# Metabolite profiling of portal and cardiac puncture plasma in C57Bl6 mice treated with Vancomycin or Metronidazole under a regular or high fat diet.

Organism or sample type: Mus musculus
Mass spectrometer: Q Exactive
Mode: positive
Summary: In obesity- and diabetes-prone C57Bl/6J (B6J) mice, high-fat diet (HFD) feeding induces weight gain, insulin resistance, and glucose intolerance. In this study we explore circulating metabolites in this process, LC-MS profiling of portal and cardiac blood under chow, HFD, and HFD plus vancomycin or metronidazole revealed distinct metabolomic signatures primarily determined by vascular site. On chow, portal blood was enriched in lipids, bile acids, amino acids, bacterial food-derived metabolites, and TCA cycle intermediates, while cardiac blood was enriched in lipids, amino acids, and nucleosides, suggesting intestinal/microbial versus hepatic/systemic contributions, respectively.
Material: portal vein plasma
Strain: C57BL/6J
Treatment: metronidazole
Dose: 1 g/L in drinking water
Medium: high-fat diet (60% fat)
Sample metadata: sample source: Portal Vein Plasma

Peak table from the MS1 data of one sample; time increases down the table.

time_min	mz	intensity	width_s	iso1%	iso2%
10.30	118.086	3.0e5	8	-	-
10.31	173.077	3.4e5	55	-	-
10.34	75.099	5.0e5	15	-	-
10.36	125.986	1.0e6	2	-	-
10.38	113.107	3.0e5	6	-	-
10.39	84.959	2.2e5	13	-	-
10.41	143.153	3.4e5	16	-	-
10.42	118.086	3.0e5	7	-	-
10.44	102.127	2.0e6	1	-	-
10.46	135.101	2.3e5	15	-	-
10.47	167.012	9.2e5	2	-	-
10.50	102.127	2.1e6	4	-	-
10.50	167.012	9.7e5	3	-	-
10.51	143.153	3.6e5	19	-	-
10.51	125.985	9.5e5	3	-	-
10.52	75.099	4.8e5	2	-	-
10.53	84.959	2.2e5	98	-	-
10.55	167.012	9.5e5	1	-	-
10.56	135.101	2.3e5	20	-	-
10.57	167.012	8.8e5	2	-	-
10.58	118.086	2.7e5	21	-	-
10.58	102.127	2.1e6	4	-	-
10.59	104.106	5.1e5	3	-	-
10.59	125.985	9.7e5	5	-	-
10.60	537.192	6.5e5	3	19	4
10.60	296.064	5.0e5	4	10	7
10.61	167.012	9.1e5	5	-	-
10.61	171.148	6.2e5	43	-	-
10.61	104.106	5.7e5	3	7	-
10.62	121.068	3.5e5	4	-	-
10.62	128.070	1.7e5	13	-	-
10.62	241.128	2.0e6	5	10	-
10.64	125.985	9.7e5	2	-	-
10.65	125.985	9.1e5	1	-	-
10.67	75.099	4.3e5	1	2	-
10.68	167.012	9.6e5	4	-	-
10.68	125.986	9.4e5	2	-	-
10.68	102.127	2.2e6	7	-	-
10.68	260.195	2.6e5	4	-	-
10.71	125.985	8.8e5	2	-	-
10.74	167.012	8.7e5	3	-	-
10.74	125.985	8.7e5	3	-	-
10.76	146.164	8.3e5	14	-	-
10.78	102.127	2.1e6	6	-	-
10.79	167.012	9.1e5	2	-	-
10.82	125.986	9.1e5	1	-	-
10.82	167.012	9.0e5	2	-	-
10.82	75.099	4.8e5	8	-	-
10.85	125.985	9.4e5	6	-	-
10.85	171.148	5.9e5	11	-	-
10.85	132.101	2.2e5	3	-	-
10.86	75.100	4.0e5	1	2	-
10.86	167.012	8.6e5	3	-	-
10.86	143.153	3.2e5	10	-	-
10.88	118.086	2.2e5	56	-	-
10.90	102.127	2.0e6	5	-	-
10.92	167.012	8.3e5	2	-	-
10.92	246.179	1.7e6	4	11	1
10.92	123.593	3.5e5	2	-	-
10.94	123.593	3.8e5	2	-	-
10.95	135.101	2.3e5	10	-	-
10.98	205.154	4.0e5	5	11	-
10.99	102.127	2.0e6	2	-	-
10.99	167.012	8.2e5	1	-	-
10.99	144.981	3.9e5	19	7	70
11.01	167.012	8.8e5	8	-	-
11.01	125.986	9.3e5	2	-	-
11.04	75.099	4.8e5	5	-	-
11.04	139.122	2.5e5	74	-	-
11.04	132.101	2.4e5	39	-	-
11.04	171.148	5.6e5	3	-	-
11.04	102.127	2.1e6	7	-	-
11.09	242.640	1.4e6	6	24	-
11.10	135.101	2.3e5	16	-	-
11.10	79.021	3.0e6	1	-	-
11.15	128.070	1.9e5	28	-	-
11.15	206.054	1.7e5	12	-	-
11.17	125.985	8.7e5	2	-	-
11.17	167.012	8.4e5	3	-	-
11.21	167.012	8.3e5	4	-	-
11.24	125.985	8.7e5	5	-	-
11.24	75.099	4.3e5	1	-	-
11.27	129.101	8.2e5	6	-	-
11.30	125.985	8.5e5	2	-	-
11.30	167.012	8.3e5	4	-	-
11.30	171.148	6.1e5	26	-	-
11.32	143.153	3.5e5	45	-	-
11.33	130.086	3.0e5	7	7	-
11.34	214.646	3.5e5	6	22	-
11.36	75.099	4.1e5	2	-	-
11.38	167.012	8.1e5	9	-	-
11.38	75.099	4.2e5	2	-	-
11.41	102.127	2.1e6	6	-	-
11.43	125.986	8.4e5	4	-	-
11.50	102.127	1.9e6	1	-	-
11.52	357.247	7.0e5	5	19	2
11.52	135.101	2.5e5	20	-	-
11.52	179.127	2.0e6	5	17	-
11.54	102.127	2.0e6	10	-	-
11.55	75.099	4.0e5	1	-	-
11.58	167.012	8.0e5	11	-	-
11.63	132.101	2.1e5	5	-	-
11.68	102.127	1.9e6	1	-	-
11.69	167.012	7.3e5	3	-	-
11.74	132.101	2.2e5	7	-	-
11.76	143.153	3.1e5	9	-	-
11.76	102.127	2.0e6	5	-	-
11.77	125.985	8.1e5	2	-	-
11.77	167.012	8.2e5	8	-	-
11.77	147.168	2.5e5	112	3	-
11.78	135.101	2.4e5	23	-	-
11.78	185.127	3.8e5	6	18	-
11.78	369.247	1.7e5	5	17	-
11.80	102.127	2.0e6	4	-	-
11.85	125.985	8.1e5	4	-	-
11.89	102.127	1.9e6	3	-	-
11.90	167.012	7.8e5	3	-	-
11.90	171.148	5.7e5	33	-	-
11.91	125.985	7.5e5	2	-	-
11.92	167.012	7.0e5	2	-	-
11.94	125.985	7.6e5	4	-	-
11.96	102.127	1.9e6	8	-	-
11.97	167.012	7.4e5	4	-	-
11.98	79.021	2.9e6	1	-	-
12.02	167.012	7.4e5	4	-	-
12.07	167.012	7.5e5	3	-	-
12.08	79.021	3.0e6	2	-	-
12.08	171.148	5.4e5	10	-	-
12.08	135.101	2.1e5	7	-	-
12.11	167.012	7.2e5	7	-	-
12.17	79.021	2.8e6	1	-	-
12.19	132.101	2.1e5	94	-	-
12.22	102.127	1.9e6	2	-	-
12.23	125.986	8.0e5	11	-	-
12.24	102.127	2.0e6	5	-	-
12.24	167.012	7.3e5	5	-	-
12.30	79.021	2.9e6	2	-	-
12.31	171.148	5.5e5	18	-	-
12.32	125.985	7.9e5	3	-	-
12.32	135.101	2.4e5	19	9	-
12.33	102.127	1.9e6	3	-	-
12.34	128.070	1.7e5	3	-	-
12.36	125.985	7.8e5	1	-	-
12.36	214.099	1.7e5	127	-	-
12.38	125.985	7.9e5	1	-	-
12.40	125.985	8.2e5	2	-	-
12.40	167.012	7.2e5	6	-	-
12.40	139.122	1.9e5	200	-	-
12.40	102.127	1.9e6	7	-	-
12.42	125.985	7.1e5	3	-	-
12.43	79.021	2.7e6	2	-	-
12.47	79.021	2.9e6	3	-	-
12.47	126.054	2.2e5	127	-	-
12.48	102.127	1.8e6	2	-	-
12.50	135.101	2.3e5	5	-	-
12.51	75.099	4.3e5	7	-	-
12.53	102.127	1.8e6	4	-	-
12.53	125.985	7.8e5	7	-	-
12.56	167.012	6.8e5	3	-	-
12.59	171.148	5.3e5	6	-	-
12.60	125.986	7.4e5	5	-	-
12.60	167.012	6.3e5	2	-	-
12.60	84.959	1.7e5	62	-	-
12.63	143.153	2.9e5	2	-	-
12.63	167.012	6.2e5	2	-	-
12.66	79.021	3.0e6	2	-	-
12.69	102.127	1.8e6	4	-	-
12.69	135.101	2.4e5	19	-	-
12.69	79.021	3.0e6	3	-	-
12.70	171.148	5.3e5	9	-	-
12.72	167.012	6.9e5	7	-	-
12.73	79.021	2.7e6	1	-	-
12.73	125.985	8.0e5	7	-	-
12.74	79.021	2.8e6	1	-	-
12.76	143.153	2.8e5	22	-	-
12.78	173.077	2.0e5	217	-	-
12.80	125.986	7.9e5	2	-	-
12.80	171.148	6.0e5	7	-	-
12.82	102.127	1.8e6	2	-	-
12.82	125.985	7.1e5	2	-	-
12.82	167.012	6.9e5	3	-	-
12.82	126.054	2.3e5	32	-	-
12.86	102.127	1.7e6	4	-	-
12.89	79.021	2.9e6	2	-	-
12.89	279.684	2.4e5	8	34	-
12.94	125.985	7.2e5	3	-	-
12.95	214.077	1.8e5	96	-	-
12.95	167.012	6.5e5	1	-	-
12.95	135.101	2.3e5	2	-	-
12.96	79.021	2.9e6	3	-	-
12.96	125.985	7.1e5	3	-	-
12.97	102.127	1.8e6	5	-	-
12.98	135.101	2.2e5	8	-	-
13.01	75.099	3.7e5	2	-	-
13.02	79.021	2.6e6	1	-	-
13.03	125.985	7.6e5	5	-	-
13.03	128.070	1.8e5	7	-	-
13.03	79.021	3.0e6	3	-	-
13.03	171.148	5.5e5	12	-	-
13.04	102.127	1.8e6	5	-	-
13.05	143.153	2.8e5	11	-	-
13.06	75.100	3.5e5	2	-	-
13.08	79.021	3.0e6	4	-	-
13.10	102.127	1.9e6	8	-	-
13.10	75.099	4.3e5	1	-	-
13.10	167.012	7.0e5	15	-	-
13.11	240.179	2.4e5	387	-	-
13.14	128.070	1.7e5	8	-	-
13.16	75.100	3.7e5	1	-	-
13.17	79.021	2.7e6	1	-	-
13.18	79.021	2.7e6	1	-	-
13.18	125.985	6.9e5	4	-	-
13.20	75.100	3.3e5	1	-	-
13.21	79.021	2.9e6	3	-	-
13.21	125.985	7.4e5	5	-	-
13.21	167.012	6.0e5	2	-	-
13.27	79.021	2.8e6	4	-	-
13.27	167.012	6.5e5	2	-	-
13.29	125.985	6.9e5	4	-	-
13.31	167.012	6.4e5	4	-	-
13.31	128.070	1.7e5	8	-	-
13.31	102.127	1.7e6	2	-	-
13.34	79.021	2.8e6	4	-	-
13.34	102.127	1.7e6	1	-	-
13.35	135.101	2.1e5	3	-	-
13.38	102.127	1.8e6	8	-	-
13.38	167.012	6.3e5	3	-	-
13.39	135.101	2.4e5	12	-	-
13.40	79.021	2.6e6	2	-	-
13.42	125.986	7.2e5	8	-	-
13.43	75.099	3.8e5	2	-	-
13.44	79.021	2.3e6	2	-	-
13.47	75.099	4.4e5	2	-	-
13.50	79.021	2.7e6	2	-	-
13.51	102.127	1.8e6	5	-	-
13.51	79.021	2.5e6	1	-	-
13.51	125.985	7.0e5	4	-	-
13.57	79.021	2.5e6	1	-	-
13.58	135.101	2.4e5	4	-	-
13.58	79.021	2.6e6	2	-	-
13.58	102.127	1.7e6	5	-	-
13.59	125.985	6.7e5	3	-	-
13.61	79.021	2.6e6	3	-	-
13.64	75.099	4.0e5	12	-	-
13.65	214.099	1.9e5	46	-	-
13.67	79.021	2.6e6	2	-	-
13.68	125.985	7.6e5	9	-	-
13.68	167.012	7.0e5	26	-	-
13.68	135.101	2.2e5	4	-	-
13.70	135.101	2.3e5	5	-	-
13.71	171.148	5.6e5	40	-	-
13.71	79.021	2.6e6	3	-	-
13.76	79.021	2.6e6	5	-	-
13.76	102.127	1.7e6	5	-	-
13.80	214.077	1.7e5	24	-	-
13.81	135.101	2.5e5	55	-	-
13.82	129.101	3.3e5	6	6	-
13.83	79.021	2.6e6	4	-	-
13.83	102.127	1.7e6	4	-	-
13.84	75.099	3.9e5	2	-	-
13.87	167.012	6.3e5	7	-	-
13.87	125.985	7.1e5	7	-	-
13.92	79.021	2.7e6	3	-	-
13.92	102.127	1.8e6	3	-	-
13.92	171.148	5.3e5	16	-	-
13.93	132.101	1.9e5	22	-	-
13.94	75.100	3.9e5	2	-	-
13.95	75.099	3.9e5	2	-	-
13.96	102.127	1.7e6	1	-	-
13.98	102.127	1.7e6	2	-	-
13.98	125.985	6.9e5	1	-	-
13.99	125.985	6.7e5	1	-	-
14.01	102.127	1.7e6	2	-	-
14.02	126.054	2.3e5	67	-	-
14.03	125.985	6.9e5	2	-	-
14.04	171.148	5.1e5	1	-	-
14.06	102.127	1.7e6	2	-	-
14.10	102.127	1.7e6	5	-	-
14.10	125.985	7.6e5	4	-	-
14.10	167.012	6.3e5	17	-	-
14.11	75.099	3.7e5	1	-	-
14.12	125.985	7.3e5	2	-	-
14.14	79.021	2.4e6	1	-	-
14.14	214.077	1.8e5	42	-	-
14.15	125.985	6.6e5	2	-	-
14.18	125.985	6.5e5	1	-	-
14.21	125.985	6.6e5	2	-	-
14.23	75.099	4.1e5	3	-	-
14.25	125.985	6.8e5	5	-	-
14.29	167.012	6.8e5	4	-	-
14.30	79.021	2.7e6	6	-	-
14.31	143.153	2.9e5	80	-	-
14.32	102.127	1.5e6	3	-	-
14.33	75.099	3.9e5	1	-	-
14.35	125.985	6.9e5	3	-	-
14.35	167.012	6.3e5	6	-	-
14.36	79.021	2.2e6	2	-	-
14.36	75.100	3.6e5	2	-	-
14.37	102.127	1.7e6	2	-	-
14.38	125.985	6.7e5	2	-	-
14.43	79.021	2.3e6	3	-	-
14.43	102.127	1.7e6	2	-	-
14.44	102.127	1.8e6	1	-	-
14.44	125.985	6.8e5	4	-	-
14.48	102.127	1.7e6	2	-	-
14.50	125.986	7.3e5	5	-	-
14.51	102.127	1.7e6	4	-	-
14.51	167.012	6.4e5	17	-	-
14.56	143.153	2.9e5	25	-	-
14.63	102.127	1.7e6	5	-	-
14.64	75.100	3.7e5	1	-	-
14.66	125.985	6.9e5	2	-	-
14.71	79.021	2.2e6	4	-	-
14.71	126.054	2.2e5	37	-	-
14.74	171.148	6.0e5	17	-	-
14.75	79.021	2.3e6	7	-	-
14.76	125.985	7.2e5	3	-	-
14.80	75.099	4.0e5	8	-	-
14.80	135.101	2.3e5	11	-	-
14.83	125.986	6.8e5	4	-	-
14.83	167.012	6.4e5	8	-	-
14.83	102.127	1.7e6	5	-	-
14.84	79.021	2.1e6	2	-	-
14.87	146.164	7.8e5	80	-	-
14.87	167.012	6.0e5	5	-	-
14.90	102.127	1.6e6	3	-	-
14.93	125.985	7.2e5	9	-	-
14.94	102.127	1.7e6	1	-	-
14.96	143.153	2.5e5	3	-	-
14.96	102.127	1.7e6	1	-	-
14.98	79.021	1.9e6	1	-	-
14.98	102.127	1.7e6	2	-	-
14.98	167.012	6.0e5	3	-	-
15.06	102.127	1.6e6	1	-	-
15.08	125.985	6.9e5	5	-	-
15.09	79.021	2.2e6	9	-	-
15.09	102.127	1.7e6	3	-	-
15.09	143.153	2.8e5	13	-	-
15.09	171.185	4.6e5	80	-	-
15.10	125.986	7.0e5	5	-	-
15.10	171.148	5.4e5	48	-	-
15.12	79.021	2.2e6	2	-	-
15.16	135.101	2.3e5	18	-	-
15.18	167.012	6.8e5	17	-	-
15.18	135.101	2.4e5	13	-	-
15.20	206.151	6.9e5	10	-	-
15.22	79.021	2.1e6	2	-	-
15.22	102.127	1.7e6	2	-	-
15.23	75.099	3.9e5	3	-	-
15.23	102.127	1.6e6	1	-	-
15.25	125.985	6.7e5	6	-	-
15.25	79.021	2.1e6	2	-	-
15.26	102.127	1.7e6	2	-	-
15.26	79.021	2.0e6	1	-	-
15.27	75.099	4.3e5	1	2	-
15.28	75.099	3.6e5	1	2	-
15.34	125.985	6.8e5	11	-	-
15.36	102.127	1.7e6	5	-	-
15.36	167.012	6.6e5	7	-	-
15.36	171.185	4.6e5	41	-	-
15.36	143.153	2.8e5	20	-	-
15.39	135.101	2.4e5	5	-	-
15.41	102.127	1.7e6	13	-	-
15.45	75.099	3.9e5	2	-	-
15.46	167.012	5.7e5	1	-	-
15.46	79.021	2.0e6	13	-	-
15.48	125.985	6.5e5	2	-	-
15.56	135.101	2.2e5	11	-	-
15.57	75.099	4.2e5	2	-	-
15.58	143.153	2.8e5	3	-	-
15.60	125.985	6.9e5	5	-	-
15.61	102.127	1.7e6	7	-	-
15.63	75.099	3.7e5	3	2	-
15.64	125.985	6.6e5	2	-	-
15.67	125.985	6.7e5	1	-	-
15.69	79.021	2.0e6	3	-	-
15.69	125.985	6.8e5	1	-	-
15.69	75.099	4.0e5	3	-	-
15.71	125.985	6.4e5	1	-	-
15.72	79.021	2.0e6	1	-	-
15.73	102.127	1.7e6	3	-	-
15.77	125.985	7.1e5	3	-	-
15.77	79.021	2.0e6	7	-	-
15.78	102.127	1.7e6	2	-	-
15.81	102.127	1.6e6	2	-	-
15.81	75.099	4.1e5	6	-	-
15.82	143.153	2.8e5	23	-	-
15.82	259.146	2.1e5	281	-	-
15.82	125.985	7.1e5	3	-	-
15.83	135.101	2.4e5	12	-	-
15.83	167.012	6.5e5	7	-	-
15.86	171.148	5.1e5	16	-	-
15.86	125.985	6.8e5	4	-	-
15.87	79.021	1.8e6	2	-	-
15.88	102.127	1.6e6	2	-	-
15.90	75.099	3.8e5	1	-	-
15.92	102.127	1.6e6	2	-	-
15.92	167.012	6.5e5	7	-	-
15.94	125.985	6.6e5	3	-	-
15.95	79.021	1.9e6	2	-	-
15.98	167.012	6.6e5	2	-	-
